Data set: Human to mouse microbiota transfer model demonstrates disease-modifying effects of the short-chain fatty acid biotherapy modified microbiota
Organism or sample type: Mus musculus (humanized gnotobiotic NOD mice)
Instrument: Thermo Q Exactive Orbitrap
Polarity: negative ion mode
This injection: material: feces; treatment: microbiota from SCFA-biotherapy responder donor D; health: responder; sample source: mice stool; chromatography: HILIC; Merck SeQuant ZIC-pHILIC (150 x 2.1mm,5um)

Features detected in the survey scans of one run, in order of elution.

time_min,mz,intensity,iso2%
7.73,168.030,1.1e6,-
7.73,96.045,1.0e6,-
7.73,313.106,8.9e5,-
7.73,332.044,8.8e5,-
7.74,220.073,2.9e6,-
7.74,277.072,2.6e6,-
7.74,145.051,2.5e6,-
7.74,211.072,1.8e6,-
7.74,318.110,1.8e6,-
7.74,150.056,1.5e6,-
7.74,144.066,1.3e6,-
7.74,302.136,9.3e5,-
7.76,329.083,1.6e6,-
7.76,363.145,8.8e5,-
7.76,227.202,8.5e5,-
7.77,171.030,2.8e6,-
7.79,229.083,1.3e6,-
7.79,218.067,6.5e5,-
7.79,183.077,5.9e5,-
7.80,265.107,1.2e6,-
7.80,217.018,5.0e5,-
7.82,245.059,1.4e6,-
7.82,188.056,1.1e6,-
7.82,256.094,7.8e5,-
7.83,212.056,3.1e6,-
7.83,491.125,2.9e6,-
7.83,249.088,1.5e6,-
7.83,226.018,6.1e5,-
7.83,398.144,6.1e5,-
7.83,417.082,5.9e5,-
7.83,365.086,5.8e5,-
7.83,282.252,5.7e5,-
7.83,237.124,5.3e5,-
7.83,387.069,4.9e5,-
7.83,137.035,4.4e5,-
7.83,187.080,4.3e5,-
7.85,181.069,1.4e6,-
7.85,289.609,6.3e5,-
7.85,347.145,5.8e5,-
7.85,459.128,4.8e5,-
7.85,563.149,3.8e5,-
7.86,609.264,8.4e5,-
7.86,313.140,8.0e5,-
7.86,451.328,6.4e5,-
7.86,353.134,5.8e5,-
7.86,184.044,4.6e5,-
7.88,129.056,2.2e6,-
7.88,241.217,2.1e6,-
7.88,165.044,1.8e6,-
7.88,191.082,1.4e6,-
7.88,373.130,8.0e5,-
7.88,261.055,4.8e5,-
7.88,204.078,4.5e5,-
7.89,431.119,2.5e6,-
7.89,349.152,1.5e6,-
7.89,280.236,1.0e6,-
7.89,187.038,9.3e5,-
7.89,283.264,8.4e5,-
7.89,254.114,8.2e5,-
7.89,189.055,8.0e5,-
7.89,228.033,7.5e5,-
7.89,153.031,7.0e5,-
7.89,286.129,6.1e5,-
7.89,385.113,4.5e5,-
7.89,269.097,4.4e5,-
7.91,203.035,9.4e5,-
7.91,298.129,5.7e5,-
7.91,122.038,5.7e5,-
7.91,123.022,5.5e5,-
7.91,277.217,5.4e5,-
7.91,232.072,4.3e5,-
7.92,281.249,2.5e6,-
7.92,109.041,5.3e5,-
7.92,412.124,5.0e5,-
7.92,392.182,4.3e5,-
7.94,554.140,2.3e6,-
7.94,165.032,2.1e6,-
7.94,165.067,1.7e6,-
7.94,165.083,1.3e6,-
7.94,165.074,1.3e6,-
7.94,174.049,7.2e5,-
7.94,380.134,5.2e5,-
7.94,168.078,5.2e5,-
7.94,356.098,5.2e5,-
7.94,233.032,5.1e5,-
7.94,275.058,5.0e5,-
7.95,253.108,1.4e6,-
7.95,251.077,8.0e5,-
7.95,267.146,6.7e5,-
7.95,195.077,6.5e5,-
7.95,248.057,4.1e5,-
7.95,330.120,4.1e5,-
7.95,293.114,4.0e5,-
7.95,191.036,3.6e5,-
7.97,213.088,2.3e6,-
7.97,240.060,9.9e5,-
7.97,234.088,7.7e5,-
7.97,158.059,3.8e5,-
7.97,304.129,3.8e5,-
7.99,293.176,9.0e5,-
7.99,385.172,8.8e5,-
7.99,201.023,8.3e5,-
7.99,555.142,7.6e5,-
7.99,326.124,6.8e5,-
7.99,174.097,6.7e5,-
7.99,257.114,5.2e5,-
7.99,437.157,4.3e5,-
7.99,337.092,4.1e5,-
8.00,301.056,2.5e6,-
8.00,299.071,2.1e6,-
8.00,262.086,1.1e6,-
8.00,397.172,8.8e5,-
8.00,320.114,5.0e5,-
8.00,278.067,4.9e5,-
8.00,403.123,4.8e5,-
8.00,215.103,4.2e5,-
8.00,259.130,3.9e5,-
8.00,435.176,3.8e5,-
8.02,238.035,2.4e6,-
8.02,316.082,2.0e6,-
8.02,306.098,5.5e5,-
8.02,281.113,4.5e5,-
8.02,316.100,4.4e5,-
8.02,371.135,4.4e5,-
8.02,271.130,4.4e5,-
8.02,123.032,4.3e5,-
8.02,94.030,3.5e5,-
8.03,328.086,2.4e6,-
8.03,323.124,1.8e6,-
8.03,333.097,8.7e5,-
8.03,311.104,8.6e5,-
8.03,280.095,6.9e5,-
8.03,229.035,6.5e5,-
8.03,172.040,5.3e5,-
8.03,303.144,4.9e5,-
8.03,357.166,4.6e5,-
8.03,183.013,4.5e5,-
8.03,154.062,3.9e5,-
8.05,304.614,1.9e6,-
8.05,190.080,1.8e6,-
8.05,258.145,1.5e6,-
8.05,190.028,1.4e6,-
8.05,169.098,4.7e5,-
8.05,133.051,3.7e5,-
8.06,364.163,1.7e6,-
8.06,282.029,8.3e5,-
8.06,247.028,7.9e5,-
8.06,326.088,6.4e5,-
8.06,513.329,5.1e5,-
8.06,301.166,4.7e5,-
8.06,207.077,4.6e5,-
8.06,383.098,4.6e5,-
8.06,433.163,4.4e5,-
8.06,284.077,4.4e5,-
8.06,361.161,4.3e5,-
8.06,293.151,3.7e5,-
8.06,377.135,3.6e5,-
8.06,265.071,3.6e5,-
8.08,272.076,2.7e6,-
8.08,311.077,1.9e6,-
8.08,169.018,1.6e6,-
8.08,193.098,1.5e6,-
8.08,361.129,1.2e6,-
8.08,123.902,9.7e5,-
8.08,221.012,8.4e5,-
8.08,218.122,5.4e5,-
8.08,205.035,5.4e5,-
8.08,211.008,5.1e5,-
8.08,300.073,4.8e5,-
8.08,384.130,4.4e5,-
8.08,371.097,3.7e5,-
8.08,353.135,3.6e5,-
8.08,123.056,3.4e5,-
8.09,212.033,2.8e6,-
8.09,358.198,7.5e5,-
8.09,152.986,6.7e5,-
8.09,305.161,6.3e5,-
8.09,295.082,4.7e5,-
8.09,126.056,4.6e5,-
8.09,229.091,4.5e5,-
8.09,231.077,4.2e5,-
8.09,375.156,4.1e5,-
8.09,331.150,4.1e5,-
8.11,190.033,2.0e6,-
8.11,288.156,1.1e6,-
8.11,217.091,8.7e5,-
8.11,179.070,8.2e5,-
8.11,116.050,5.9e5,-
8.11,242.221,5.6e5,-
8.11,171.066,5.6e5,-
8.11,337.140,4.4e5,-
8.11,373.113,4.0e5,-
8.11,227.103,3.7e5,-
8.12,192.056,2.6e6,-
8.12,675.388,1.1e6,-
8.12,267.018,6.4e5,-
8.12,328.103,6.1e5,-
8.12,528.230,5.6e5,-
8.12,247.072,4.8e5,-
8.12,287.126,4.7e5,-
8.12,226.108,4.5e5,-
8.12,239.092,4.3e5,-
8.12,289.107,3.5e5,-
8.14,227.067,2.9e6,-
8.14,139.004,1.2e6,-
8.14,351.181,5.4e5,-
8.14,350.125,5.2e5,-
8.14,309.110,4.5e5,-
8.14,293.114,4.2e5,-
8.15,614.391,1.2e6,-
8.15,245.012,8.6e5,-
8.15,318.167,6.5e5,-
8.15,118.981,4.5e5,-
8.17,206.013,2.6e6,-
8.17,154.981,7.5e5,-
8.17,237.124,6.5e5,-
8.17,355.149,6.2e5,-
8.17,207.039,5.4e5,-
8.17,157.014,4.7e5,-
8.17,209.023,3.3e5,-
8.17,135.056,3.2e5,-
8.18,175.025,2.6e6,-
8.18,341.147,2.2e6,-
8.18,230.076,1.7e6,-
8.18,222.125,7.4e5,-
8.18,168.030,7.2e5,-
8.18,255.071,6.0e5,-
8.18,109.029,4.7e5,-
8.18,211.097,4.5e5,-
8.18,442.194,4.1e5,-
8.18,246.045,3.1e5,-
8.18,228.071,3.1e5,-
8.20,114.069,2.6e6,-
8.20,247.061,7.9e5,-
8.20,334.139,5.3e5,-
8.20,339.072,5.1e5,-
8.20,223.072,4.7e5,-
8.20,237.088,3.8e5,-
8.20,215.093,3.8e5,-
8.20,185.082,3.8e5,-
8.20,403.150,3.4e5,-
8.21,255.088,2.6e6,-
8.21,331.083,7.3e5,-
8.21,381.192,6.9e5,-
8.21,232.047,6.8e5,-
8.21,218.013,6.8e5,-
8.21,359.096,5.5e5,-
8.21,278.115,4.5e5,-
8.23,162.056,9.8e5,-
8.23,258.062,7.2e5,-
8.23,125.900,6.9e5,-
8.23,286.058,6.1e5,-
8.23,114.570,4.0e5,-
8.23,412.184,3.5e5,-
8.23,298.105,3.4e5,-
8.24,214.072,3.1e6,-
8.24,152.072,7.4e5,-
8.24,382.115,3.9e5,-
8.24,412.125,3.8e5,-
8.24,177.077,3.8e5,-
8.24,486.209,3.6e5,-
8.26,167.035,1.5e6,-
8.26,131.083,1.4e6,-
8.26,399.082,5.5e5,-
8.26,321.145,4.6e5,-
8.26,332.099,4.0e5,-
8.26,140.035,3.4e5,-
8.27,211.028,1.6e6,-
8.27,333.134,1.5e6,-
8.27,163.050,6.1e5,-
8.27,231.098,5.5e5,-
8.27,551.242,4.5e5,-
8.27,130.087,3.5e5,-
8.27,282.062,3.4e5,-
8.27,265.038,3.3e5,-
8.27,373.114,3.2e5,-
8.27,414.141,3.2e5,-
8.27,205.018,3.2e5,-
8.27,85.029,3.1e5,-
8.27,161.009,3.1e5,-
8.29,371.061,6.6e5,-
8.29,258.044,6.3e5,-
8.29,127.004,4.0e5,-
8.29,421.160,3.8e5,-
8.29,338.088,3.2e5,-
8.29,215.075,3.1e5,-
8.30,176.075,3.0e6,-
8.30,145.014,2.5e6,-
8.30,152.035,7.7e5,-
8.30,258.961,7.1e5,-
8.30,350.184,6.1e5,-
8.30,260.959,6.0e5,-
8.32,296.617,4.5e5,-
8.32,187.080,4.1e5,-
8.32,236.023,4.0e5,-
8.33,163.007,9.9e5,-
8.33,126.067,6.7e5,-
8.33,271.094,5.2e5,-
8.33,165.070,3.8e5,-
8.33,215.104,3.8e5,-
8.33,329.135,3.1e5,-
8.35,202.072,2.0e6,-
8.35,160.061,1.3e6,-
8.35,175.061,1.2e6,-
8.35,149.047,4.8e5,-
8.35,110.025,3.3e5,-
8.36,141.019,1.0e6,-
8.36,379.177,6.4e5,-
8.36,288.081,4.7e5,-
8.36,224.068,4.3e5,-
8.36,136.040,4.3e5,-
8.36,406.198,4.1e5,-
8.36,243.051,4.1e5,-
8.36,277.120,3.8e5,-
8.38,301.141,4.4e5,-
8.39,348.120,1.0e6,-
8.39,461.108,9.6e5,-
8.39,99.009,4.3e5,-
8.39,289.566,4.1e5,-
8.39,237.077,3.9e5,-
8.39,261.061,3.9e5,-
8.39,161.031,3.3e5,-
8.41,350.072,3.6e5,-
8.42,323.098,8.4e5,-
8.42,209.082,6.6e5,-
8.42,331.151,3.6e5,-
8.44,103.040,8.5e5,-
8.44,359.115,6.5e5,-
8.44,178.041,5.7e5,-
8.44,368.135,4.5e5,-
8.44,394.114,4.2e5,-
8.44,119.035,3.9e5,-
8.44,253.119,3.9e5,-
8.44,308.078,3.2e5,-
8.44,248.058,3.1e5,-
8.45,283.064,2.3e6,-
8.45,216.051,2.2e6,-
8.45,579.135,8.8e5,-
8.45,167.046,6.6e5,-
8.45,169.014,5.3e5,-
8.45,186.041,5.2e5,-
8.45,440.149,4.7e5,-
8.45,480.218,4.1e5,-
8.45,273.110,3.9e5,-
8.45,306.120,3.2e5,-
8.45,283.081,3.2e5,-
8.47,201.040,2.6e6,-
8.47,399.101,2.5e6,-
8.47,289.065,1.2e6,-
8.47,131.071,5.0e5,-
8.47,233.013,4.9e5,-
8.48,281.127,9.7e5,-
8.48,385.114,9.1e5,-
8.48,125.044,3.5e5,-
8.50,180.067,1.4e6,-
8.50,563.151,1.1e6,-
8.50,183.030,1.1e6,-
8.50,315.168,6.4e5,-
8.50,227.023,4.3e5,-
8.50,376.104,3.3e5,-
8.51,251.056,1.9e6,-
8.51,136.991,7.1e5,-
8.51,253.083,4.3e5,-
8.51,244.047,4.1e5,-
8.51,437.156,3.4e5,-
8.51,233.024,3.3e5,-
8.51,246.045,3.1e5,-
8.53,249.088,1.4e6,-
8.53,302.081,1.3e6,-
8.53,243.098,7.0e5,-
8.53,287.126,4.4e5,-
8.53,239.067,4.2e5,-
8.54,190.073,1.1e6,-
8.54,184.025,6.5e5,-
8.54,191.061,4.4e5,-
8.54,108.045,4.0e5,-
8.54,356.094,4.0e5,-
8.54,388.172,3.7e5,-
8.54,113.061,3.4e5,-
8.54,412.125,3.4e5,-
8.54,564.154,3.2e5,-
8.54,345.178,3.2e5,-
8.56,314.137,1.4e6,-
8.56,178.051,8.5e5,-
8.56,276.098,4.6e5,-
8.56,384.130,4.6e5,-
8.56,210.041,3.9e5,-
8.56,439.173,3.4e5,-
8.58,192.067,2.1e6,-
8.58,221.012,1.2e6,-
8.58,267.124,9.4e5,-
8.58,220.028,4.2e5,-
8.58,201.088,4.0e5,-
8.58,414.087,3.5e5,-
8.58,489.198,3.5e5,-
8.58,514.327,3.4e5,-
8.59,248.104,1.7e6,-
8.59,331.119,1.4e6,-
8.59,375.130,5.8e5,-
8.59,133.058,4.0e5,-
